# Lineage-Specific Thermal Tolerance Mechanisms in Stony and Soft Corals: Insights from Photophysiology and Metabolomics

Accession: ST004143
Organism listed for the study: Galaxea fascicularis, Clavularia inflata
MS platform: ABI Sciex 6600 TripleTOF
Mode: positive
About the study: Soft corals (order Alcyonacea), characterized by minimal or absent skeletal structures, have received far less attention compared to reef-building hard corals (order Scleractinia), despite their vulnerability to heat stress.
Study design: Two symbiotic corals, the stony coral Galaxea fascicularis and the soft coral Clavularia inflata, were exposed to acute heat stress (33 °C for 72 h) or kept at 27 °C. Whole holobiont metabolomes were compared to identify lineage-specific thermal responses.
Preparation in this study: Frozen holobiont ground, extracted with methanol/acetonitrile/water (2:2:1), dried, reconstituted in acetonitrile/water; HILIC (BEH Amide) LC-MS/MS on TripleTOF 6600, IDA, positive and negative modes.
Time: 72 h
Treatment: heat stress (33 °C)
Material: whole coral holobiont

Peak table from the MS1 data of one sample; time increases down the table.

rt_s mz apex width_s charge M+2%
144 184.068 1.4e6 7 - -
145 286.310 1.2e7 3 - -
145 84.510 8.0e6 3 - -
145 796.584 7.5e6 6 - -
145 87.400 5.9e6 5 - -
145 84.397 3.9e6 3 - -
145 87.512 2.8e6 4 - -
145 87.177 2.5e6 5 - -
145 472.363 1.8e6 3 - -
145 87.288 1.5e6 3 - -
145 689.496 1.3e6 3 - -
145 87.624 1.3e6 4 - -
145 580.435 1.3e6 5 - -
145 82.732 1.2e6 4 - -
145 246.149 1.2e6 3 - -
146 746.604 1.1e7 6 1 -
146 770.562 6.6e6 3 1 -
146 766.536 4.8e6 4 1 -
146 661.466 3.9e6 3 1 -
146 754.536 3.3e6 6 - -
146 862.572 3.2e6 3 - -
146 494.347 2.2e6 3 - -
146 778.537 2.0e6 4 - -
146 261.232 1.3e6 7 - -
146 84.397 7.2e6 3 - -
146 84.621 5.7e6 5 - -
146 84.062 1.7e6 5 - -
146 764.521 1.5e6 4 - -
146 725.611 1.2e6 3 - -
147 738.660 4.9e6 7 1 -
147 744.552 4.0e6 4 1 -
147 889.603 3.0e6 5 - -
147 841.564 2.6e6 5 - -
147 651.443 2.1e6 7 - -
147 840.648 1.4e6 3 - -
147 178.109 1.2e6 5 - -
148 156.150 1.1e7 3 - -
148 724.644 4.7e6 11 - -
148 730.537 4.3e6 4 1 -
148 786.657 3.6e6 4 1 -
148 316.321 2.9e6 3 - -
148 86.097 2.6e6 24 - -
148 81.395 1.2e6 3 - -
148 760.643 1.1e7 6 1 15
148 446.348 3.9e6 5 - -
148 784.646 3.8e6 4 1 -
148 864.571 2.3e6 5 - -
148 90.291 2.1e6 4 - -
148 809.647 1.5e6 3 - -
148 200.093 1.4e6 11 - -
149 448.342 1.1e7 5 1 -
149 798.597 1.0e7 3 1 -
149 756.614 9.9e6 6 1 -
149 892.630 6.3e6 4 1 -
149 712.637 3.2e6 11 - -
149 806.628 3.1e6 5 1 -
149 742.536 2.3e6 3 - -
149 242.284 1.9e6 15 - -
149 603.535 1.9e6 9 - -
149 518.420 1.7e6 4 - -
149 601.519 1.6e6 7 - -
149 840.565 1.5e6 6 - -
150 816.601 1.2e7 6 - -
150 136.062 1.1e7 5 - -
150 706.538 1.1e7 5 1 -
150 722.629 9.2e6 9 1 -
150 744.616 5.7e6 6 1 -
150 746.631 5.0e6 5 1 -
150 78.287 4.6e6 5 - -
150 128.143 2.3e6 4 - -
150 78.399 2.0e6 5 - -
150 805.618 1.5e6 3 - -
150 162.077 1.5e6 5 - -
150 81.178 1.5e6 6 - -
150 752.583 1.2e7 6 1 -
150 720.613 8.7e6 8 1 -
150 780.613 6.6e6 5 1 -
150 74.287 4.2e6 4 - -
150 446.326 2.9e6 6 - -
150 389.145 2.4e6 9 - -
150 137.107 1.6e6 11 - -
150 992.593 1.4e6 5 - -
150 79.621 1.4e6 5 - -
150 225.123 1.3e6 10 - -
150 78.511 1.2e6 5 - -
151 774.563 1.2e7 4 1 -
151 750.568 9.5e6 3 1 -
151 372.384 5.4e6 3 - -
151 860.600 4.6e6 6 1 -
151 814.557 4.1e6 3 1 -
151 607.183 3.8e6 8 1 -
151 850.593 3.4e6 9 1 -
151 76.954 2.4e6 6 - -
151 725.648 2.2e6 13 - -
151 92.068 1.9e6 5 - -
151 848.585 1.6e6 9 - -
151 617.456 1.5e6 5 - -
151 85.051 1.4e6 14 - -
151 822.562 1.4e6 3 - -
152 814.594 1.3e7 5 1 -
152 910.641 7.1e6 3 1 -
152 740.583 5.7e6 4 1 -
152 742.601 4.5e6 7 1 -
152 380.279 4.4e6 6 - -
152 71.172 3.5e6 6 - -
152 772.548 3.3e6 5 - -
152 78.063 2.6e6 5 - -
152 75.396 2.4e6 3 - -
152 223.108 2.4e6 6 - -
152 77.178 2.2e6 6 - -
152 174.077 1.3e6 9 - -
152 159.067 1.2e6 12 - -
152 112.051 1.0e6 7 - -
152 302.305 7.9e6 3 - -
152 754.597 7.1e6 7 1 -
152 738.568 5.2e6 3 1 -
152 75.844 5.1e6 4 - -
152 736.644 5.0e6 5 1 -
152 722.534 4.2e6 5 1 -
152 691.261 4.1e6 3 1 -
152 784.542 3.6e6 3 1 -
152 790.561 2.3e6 10 1 -
152 613.482 2.2e6 9 - -
152 141.139 2.0e6 3 - -
152 572.335 2.0e6 3 - -
152 126.022 1.9e6 7 - -
153 75.397 3.2e6 4 - -
153 75.621 3.1e6 7 - -
153 748.549 3.0e6 4 1 -
153 735.632 2.9e6 8 - -
153 72.506 2.6e6 6 - -
153 73.839 2.4e6 5 - -
153 75.508 1.4e6 5 - -
153 75.732 1.4e6 5 - -
153 78.959 1.2e6 6 - -
154 724.551 7.0e6 5 1 -
154 142.098 5.7e6 5 - -
154 116.107 5.7e6 2 - -
154 115.123 4.8e6 4 - -
154 74.063 4.4e6 7 - -
154 812.575 3.1e6 3 1 -
154 840.649 2.6e6 7 - -
154 77.402 2.4e6 5 - -
154 894.702 2.2e6 4 - -
154 74.175 1.9e6 5 - -
154 144.033 1.8e6 13 - -
154 154.123 1.6e6 15 - -
154 710.535 1.1e7 3 1 -
154 75.845 8.2e6 3 - -
154 708.519 7.4e6 3 1 -
154 774.627 5.4e6 13 1 -
154 75.956 3.4e6 5 - -
154 646.505 3.0e6 7 1 -
154 70.724 1.9e6 5 - -
154 178.109 1.1e6 4 - -
155 74.287 9.1e6 6 - -
155 686.535 8.8e6 5 1 -
155 696.520 8.5e6 5 1 -
155 72.841 6.4e6 3 - -
155 74.399 3.8e6 7 - -
155 102.128 3.7e6 5 - -
155 798.563 3.7e6 5 1 -
155 72.282 3.1e6 5 - -
155 804.671 2.1e6 7 1 -
155 97.991 1.5e6 3 - -
155 779.658 1.3e6 5 - -
156 684.520 1.2e7 4 1 -
156 660.521 6.2e6 6 1 -
156 634.504 4.2e6 7 - -
156 768.635 2.6e6 4 1 -
156 361.358 2.4e6 3 - -
156 71.060 2.2e6 4 - -
156 866.588 1.8e6 4 - -
156 142.035 1.2e7 12 - -
156 124.024 9.1e6 13 - -
156 218.046 8.5e6 4 - -
156 72.506 5.7e6 5 - -
156 70.949 5.6e6 4 - -
156 620.489 5.3e6 4 - -
156 206.046 5.2e6 5 - -
156 158.013 4.0e6 11 - -
156 736.573 4.0e6 30 1 -
156 160.045 3.2e6 12 - -
156 694.504 2.4e6 3 - -
156 601.209 2.3e6 9 - -
156 72.617 2.2e6 5 - -
156 98.097 2.2e6 10 - -
156 77.615 2.0e6 3 - -
156 299.164 1.9e6 3 - -
156 282.014 1.7e6 5 - -
156 72.953 1.6e6 3 - -
156 690.530 1.6e6 4 1 -
156 858.584 1.5e6 6 - -
156 139.098 1.3e6 9 - -
156 133.076 1.2e6 5 - -
156 161.107 1.2e6 12 - -
157 71.173 1.2e7 6 - -
157 688.492 7.7e6 5 1 -
157 71.284 4.6e6 5 - -
157 98.975 4.4e6 10 - -
157 802.655 2.5e6 9 1 -
157 692.486 1.9e6 5 - -
157 172.087 1.5e6 30 - -
157 214.109 1.2e6 7 - -
158 183.061 7.1e6 14 - -
158 661.483 6.8e6 3 1 -
158 1002.615 6.3e6 3 1 -
158 672.520 6.0e6 6 1 -
158 838.640 3.5e6 3 1 -
158 71.060 3.1e6 3 - -
158 790.658 3.0e6 6 1 -
158 740.603 2.8e6 4 - -
158 385.274 2.2e6 5 - -
158 165.114 1.4e6 23 - -
158 230.140 1.2e6 26 - -
158 762.628 7.9e6 5 1 20
158 738.624 6.2e6 7 1 -
158 282.191 6.1e6 2 - -
158 674.477 4.8e6 4 - -
158 662.418 4.4e6 3 - -
158 596.489 2.9e6 4 - -
158 670.504 2.1e6 5 - -
158 791.565 1.5e6 4 - -
159 130.159 9.1e6 3 - -
159 988.599 8.4e6 4 1 -
159 678.471 6.6e6 5 1 -
159 686.477 4.9e6 3 - -
159 647.468 3.7e6 4 - -
159 660.461 3.5e6 5 - -
159 676.455 2.7e6 7 1 -
159 345.243 2.7e6 5 - -
159 168.081 2.1e6 5 - -
159 187.148 1.8e6 6 - -
160 285.221 1.2e7 4 1 -
160 732.578 1.0e7 6 1 -
160 267.211 8.8e6 4 1 -
160 990.615 7.0e6 4 1 -
160 615.442 5.6e6 3 - -
160 830.589 5.1e6 5 1 -
160 70.384 4.3e6 3 - -
160 464.337 4.2e6 6 1 -
160 712.572 4.2e6 3 - -
160 201.164 3.8e6 5 - -
160 361.275 3.4e6 5 - -
160 997.529 3.2e6 6 1 -
160 995.514 3.0e6 6 1 -
160 493.280 2.9e6 7 - -
160 108.288 2.7e6 3 - -
160 357.242 2.4e6 3 - -
160 197.133 2.2e6 4 - -
160 183.117 2.1e6 7 - -
160 377.269 2.0e6 4 - -
160 777.494 1.9e6 5 - -
160 639.502 1.8e6 9 - -
160 213.164 1.8e6 4 - -
160 674.439 1.7e6 6 - -
160 1017.514 1.7e6 3 - -
160 119.086 1.7e6 9 - -
160 108.399 1.6e6 3 - -
160 117.070 1.6e6 5 - -
160 848.588 1.5e6 7 - -
160 800.541 1.5e6 3 - -
160 155.086 1.5e6 5 - -
160 734.596 1.1e7 4 1 -
160 697.581 1.0e7 7 - -
160 617.457 8.9e6 3 1 -
160 746.595 7.4e6 13 - -
160 580.436 5.7e6 3 - -
160 132.102 5.3e6 5 - -
160 70.608 5.0e6 3 - -
160 621.452 4.8e6 3 - -
160 239.179 4.5e6 5 - -
160 161.133 4.5e6 5 - -
160 582.451 4.1e6 3 - -
160 91.054 3.9e6 6 - -
160 730.563 3.4e6 4 - -
160 185.133 3.2e6 5 - -
160 816.575 3.2e6 4 1 -
160 108.512 3.1e6 3 - -
160 752.639 3.1e6 7 1 -
160 169.101 2.6e6 6 - -
160 157.101 2.2e6 7 - -
160 495.296 2.2e6 6 - -
160 199.148 2.1e6 7 - -
160 108.623 1.9e6 3 - -
161 101.107 9.9e6 4 - -
161 724.608 9.7e6 6 1 -
161 718.562 9.4e6 11 1 -
161 962.584 6.1e6 5 1 -
161 736.609 4.9e6 7 1 -
161 702.471 4.4e6 3 - -
161 175.148 3.4e6 5 - -
161 159.117 3.2e6 5 - -
161 173.133 3.1e6 8 - -
161 742.565 2.8e6 5 1 -
161 740.640 2.8e6 5 - -
161 765.607 2.5e6 7 1 -
161 793.582 2.4e6 8 - -
161 118.065 2.0e6 7 - -
161 105.070 2.0e6 7 - -
161 652.517 1.9e6 10 - -
161 754.655 1.9e6 5 - -
161 361.201 1.8e6 3 - -
161 771.598 1.6e6 3 - -
161 539.373 1.4e6 4 - -
161 763.592 1.4e6 7 - -
161 157.134 1.2e6 9 - -
161 475.269 1.1e6 5 - -
161 259.206 1.1e7 5 1 -
161 337.274 1.0e7 5 1 -
161 591.441 9.9e6 3 1 -
161 241.195 9.7e6 5 1 -
161 309.243 7.8e6 5 - -
161 257.190 6.7e6 6 - -
161 964.599 6.5e6 4 1 -
161 726.624 6.3e6 5 1 -
161 706.562 5.8e6 6 1 -
161 692.546 5.3e6 5 1 -
161 318.300 5.0e6 5 - -
161 589.425 4.9e6 3 1 -
161 171.117 3.5e6 7 - -
161 716.547 2.9e6 5 1 -
161 704.546 2.7e6 7 1 -
161 738.531 2.6e6 3 - -
161 688.354 2.6e6 10 1 -
161 349.237 2.3e6 8 - -
161 215.179 2.3e6 5 - -
161 584.490 2.3e6 3 - -
161 80.064 2.1e6 3 - -
161 738.587 2.1e6 21 - -
161 969.496 2.0e6 3 - -
161 339.289 1.8e6 3 - -
161 421.258 1.8e6 5 - -
161 229.195 1.8e6 4 - -
161 641.519 1.7e6 7 - -
161 751.478 1.6e6 3 - -
161 499.341 1.2e6 5 - -
161 180.113 1.1e6 11 - -
161 164.082 1.1e6 17 - -
162 518.421 1.0e7 3 1 -
162 654.533 7.2e6 13 - -
162 680.546 7.0e6 9 1 -
162 712.607 5.7e6 6 1 -
162 615.498 5.6e6 3 1 -
162 593.457 4.6e6 4 1 -
162 351.253 4.3e6 5 - -
162 971.512 4.3e6 3 1 -
162 442.389 3.1e6 3 - -
162 307.227 3.0e6 5 - -
162 105.621 2.8e6 3 - -
162 991.502 2.6e6 3 - -
162 361.236 2.3e6 3 - -
162 678.531 2.2e6 10 - -
162 714.531 2.2e6 4 - -
162 595.471 2.2e6 4 - -
162 261.221 2.1e6 5 - -
162 973.524 2.1e6 3 - -
162 753.493 1.9e6 3 - -
162 491.265 1.4e6 4 - -
163 666.531 1.0e7 7 1 -
163 698.592 9.0e6 7 1 -
163 585.452 6.1e6 3 1 -
163 609.199 6.1e6 4 1 -
163 587.467 5.0e6 3 1 -
163 690.370 5.0e6 6 1 -
163 926.584 4.8e6 4 1 -
163 928.597 4.3e6 3 1 -
163 589.483 3.6e6 3 - -
163 670.525 3.3e6 4 - -
163 930.614 3.2e6 4 1 -
163 71.606 3.0e6 5 - -
163 650.225 2.7e6 4 - -
163 695.325 2.6e6 7 - -
163 549.178 2.1e6 3 - -
163 734.557 1.9e6 5 - -
163 636.425 1.6e6 3 - -
163 575.504 1.2e6 3 - -
163 84.081 1.2e6 19 - -
163 178.109 1.1e6 18 - -
163 269.226 9.5e5 17 - -
163 311.258 5.8e6 3 - -
163 640.515 3.9e6 8 - -
163 447.251 3.4e6 3 - -
163 931.539 2.9e6 3 1 -
163 251.180 2.6e6 3 - -
163 933.554 2.6e6 3 1 -
163 934.646 2.4e6 3 - -
163 225.113 2.0e6 5 - -
163 690.533 1.9e6 4 - -
163 932.629 1.7e6 3 - -
163 924.569 1.7e6 3 - -
163 583.437 1.7e6 3 - -
163 177.114 1.3e6 17 - -
163 241.122 1.1e6 12 - -
163 152.107 8.9e5 6 - -
164 100.076 9.1e6 22 - -
164 295.238 4.4e6 3 - -
164 766.581 1.7e6 3 - -
164 632.434 1.2e6 5 - -
165 504.405 8.5e6 3 1 -
